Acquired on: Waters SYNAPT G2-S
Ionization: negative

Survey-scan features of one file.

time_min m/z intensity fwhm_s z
14.22 778.515 6.9e2 11 -
14.22 844.542 6.2e2 16 -
14.22 800.557 5.8e2 12 -
14.22 880.603 4.5e2 15 -
14.22 759.614 4.1e2 23 1
14.22 853.569 3.9e2 15 1
14.22 295.175 3.9e2 39 -
14.23 776.558 5.0e4 13 1
14.23 293.178 8.2e3 45 -
14.23 441.252 4.9e2 10 -
14.23 861.579 4.0e2 12 -
14.23 485.276 2.9e2 8 -
14.25 327.185 5.8e2 6 -
14.25 327.232 3.3e2 16 -
14.27 325.183 1.0e4 45 -
14.27 805.593 4.8e2 14 -
14.27 168.989 3.3e2 14 -
14.27 881.609 3.2e2 12 -
14.27 310.175 2.8e2 19 -
14.27 481.425 2.8e2 7 -
14.29 772.527 1.1e4 17 1
14.29 865.613 7.0e2 21 1
14.29 778.510 6.1e2 35 -
14.29 777.501 5.0e2 18 -
14.29 776.499 4.9e2 8 -
14.29 383.316 4.4e2 7 -
14.29 466.333 3.4e2 7 -
14.29 817.499 3.3e2 27 1
14.29 806.629 3.3e2 7 -
14.29 905.567 2.8e2 12 -
14.30 465.304 5.5e2 21 1
14.30 977.491 3.7e2 16 -
14.32 400.909 3.1e2 13 -
14.34 840.514 3.1e3 16 1
14.34 393.171 1.5e3 20 1
14.34 327.191 3.4e2 14 -
14.34 760.616 2.9e2 22 -
14.35 865.501 1.3e3 22 -
14.35 976.490 7.4e2 12 -
14.35 341.269 3.4e2 8 -
14.37 864.608 1.4e3 24 -
14.37 180.973 1.4e3 14 1
14.37 804.587 8.8e2 19 -
14.37 468.896 5.2e2 10 -
14.37 737.591 3.4e2 24 -
14.39 255.233 3.7e3 5 1
14.39 323.220 3.1e3 5 1
14.39 459.194 1.2e3 5 1
14.39 595.168 8.0e2 5 -
14.39 391.206 5.7e2 5 -
14.39 342.873 3.9e2 13 -
14.39 340.208 2.9e2 8 -
14.39 1044.477 2.9e2 9 -
14.41 248.960 3.4e3 14 -
14.41 355.157 2.8e3 6 1
14.41 527.180 1.1e3 6 1
14.41 186.930 3.2e2 12 -
14.41 672.857 3.0e2 10 -
14.42 112.986 3.7e3 15 -
14.42 206.898 8.0e2 22 -
14.42 274.885 6.7e2 17 -
14.42 332.921 3.5e2 6 -
14.42 367.357 2.8e2 13 -
14.44 862.595 3.6e3 15 1
14.44 452.923 8.3e2 15 -
14.44 536.882 4.7e2 10 -
14.44 756.822 3.2e2 4 -
14.44 290.949 2.9e2 16 -
14.46 802.574 2.5e3 13 1
14.46 316.947 1.9e3 14 1
14.46 384.935 1.2e3 10 -
14.46 520.909 5.5e2 11 -
14.46 499.363 5.3e2 6 -
14.46 238.931 4.6e2 15 -
14.46 360.972 3.0e2 5 -
14.47 604.872 3.9e2 11 -
14.47 588.894 3.5e2 12 -
14.47 102.957 3.4e2 14 -
14.49 157.012 5.0e2 16 -
14.49 292.986 3.6e2 12 -
14.51 349.235 4.9e2 5 -
14.51 381.172 4.5e2 6 -
14.51 235.100 3.0e2 10 -
14.54 341.108 1.1e3 6 -
14.54 281.248 1.0e3 7 -
14.54 866.505 7.2e2 5 -
14.54 307.195 5.6e2 10 -
14.54 171.947 4.9e2 16 -
14.54 192.928 4.4e2 5 -
14.54 779.515 3.7e2 13 -
14.54 365.235 3.5e2 11 -
14.54 335.189 3.0e2 33 -
14.55 321.210 1.5e3 13 1
14.55 425.257 9.3e2 11 1
14.55 439.272 9.0e2 7 1
14.55 381.231 8.8e2 10 1
14.55 351.219 7.2e2 10 -
14.55 410.176 5.4e2 7 -
14.55 363.220 3.7e2 14 -
14.55 437.221 3.3e2 9 -
14.55 367.216 3.2e2 10 -
14.57 114.989 3.6e3 5 -
14.57 265.148 1.7e3 19 -
14.57 353.200 1.2e3 11 1
14.57 397.226 8.7e2 9 1
14.57 115.990 6.4e2 5 -
14.57 208.960 5.8e2 5 -
14.57 485.278 5.7e2 8 -
14.57 310.885 5.1e2 3 -
14.57 262.937 3.6e2 7 -
14.57 385.190 3.0e2 5 -
14.57 162.955 3.0e2 6 -
14.59 288.936 3.0e4 4 1
14.59 418.893 1.0e4 3 1
14.59 158.978 8.5e3 4 1
14.59 272.959 6.5e3 3 -
14.59 452.844 3.1e3 4 -
14.59 322.886 2.0e3 5 -
14.59 402.916 2.0e3 3 -
14.59 436.869 2.0e3 3 -
14.59 454.840 1.5e3 4 -
14.59 486.880 1.2e3 3 -
14.59 292.913 9.9e2 5 -
14.59 177.903 9.0e2 6 -
14.59 234.886 8.2e2 4 -
14.59 102.934 7.9e2 5 -
14.59 278.897 7.7e2 4 -
14.59 422.871 6.4e2 3 -
14.59 159.893 6.1e2 6 -
14.59 118.967 5.6e2 6 -
14.59 320.886 5.3e2 4 -
14.59 529.305 5.0e2 10 -
14.59 588.817 4.9e2 4 -
14.59 456.836 4.7e2 6 -
14.59 490.857 4.1e2 6 -
14.59 554.869 3.8e2 4 -
14.59 515.148 3.5e2 5 -
14.59 278.876 3.5e2 4 -
14.59 782.736 3.3e2 8 -
14.59 148.957 2.8e2 5 -
14.59 472.812 2.8e2 7 -
14.61 304.913 9.4e4 4 1
14.61 174.956 5.5e4 5 1
14.61 434.871 2.7e4 4 -
14.61 130.966 1.5e4 5 1
14.61 146.961 5.8e3 4 -
14.61 502.858 4.0e3 4 -
14.61 308.906 2.8e3 4 -
14.61 632.815 2.4e3 4 -
14.61 232.892 2.2e3 4 -
14.61 438.848 1.7e3 5 -
14.61 102.972 1.3e3 6 -
14.61 520.832 1.2e3 4 -
14.61 278.914 1.2e3 4 -
14.61 570.846 1.2e3 4 -
14.61 294.885 1.1e3 6 -
14.61 321.904 1.1e3 4 -
14.61 276.881 1.1e3 4 -
14.61 506.836 9.5e2 3 -
14.61 324.881 8.4e2 4 -
14.61 348.939 8.0e2 4 -
14.61 441.252 7.2e2 9 -
14.61 330.838 7.2e2 6 -
14.61 178.949 7.0e2 5 -
14.61 372.901 6.5e2 5 -
14.61 326.863 6.2e2 6 -
14.61 308.890 5.8e2 5 -
14.61 456.817 5.4e2 4 -
14.61 455.142 5.4e2 5 -
14.61 319.890 5.0e2 4 -
14.61 323.189 4.9e2 11 -
14.61 432.892 4.4e2 4 -
14.61 444.813 4.4e2 6 -
14.61 302.934 4.2e2 4 -
14.61 310.870 3.9e2 5 -
14.61 134.960 3.8e2 6 -
14.61 376.877 3.1e2 8 -
14.62 218.982 1.2e3 9 -
14.62 200.881 7.2e2 11 -
14.62 440.887 6.6e2 5 -
14.62 172.977 6.0e2 8 -
14.62 136.984 2.9e2 11 -
14.62 252.864 2.9e2 8 -
14.64 266.151 2.8e2 14 -
14.66 429.030 2.8e2 10 -
14.69 242.943 5.8e2 12 -
14.73 206.974 4.9e2 8 -
14.76 401.035 3.7e2 14 -
14.79 191.946 8.5e2 15 -
14.81 166.924 3.7e2 25 -
14.83 136.892 3.0e2 11 -
14.83 153.869 2.8e2 8 -
14.85 134.895 6.2e2 13 -
14.85 134.866 4.0e2 12 -
14.85 186.874 2.8e2 11 -
14.87 221.842 1.5e3 8 -
14.87 255.822 4.6e2 8 -
14.87 257.819 4.1e2 6 -
14.91 135.971 9.0e2 16 -
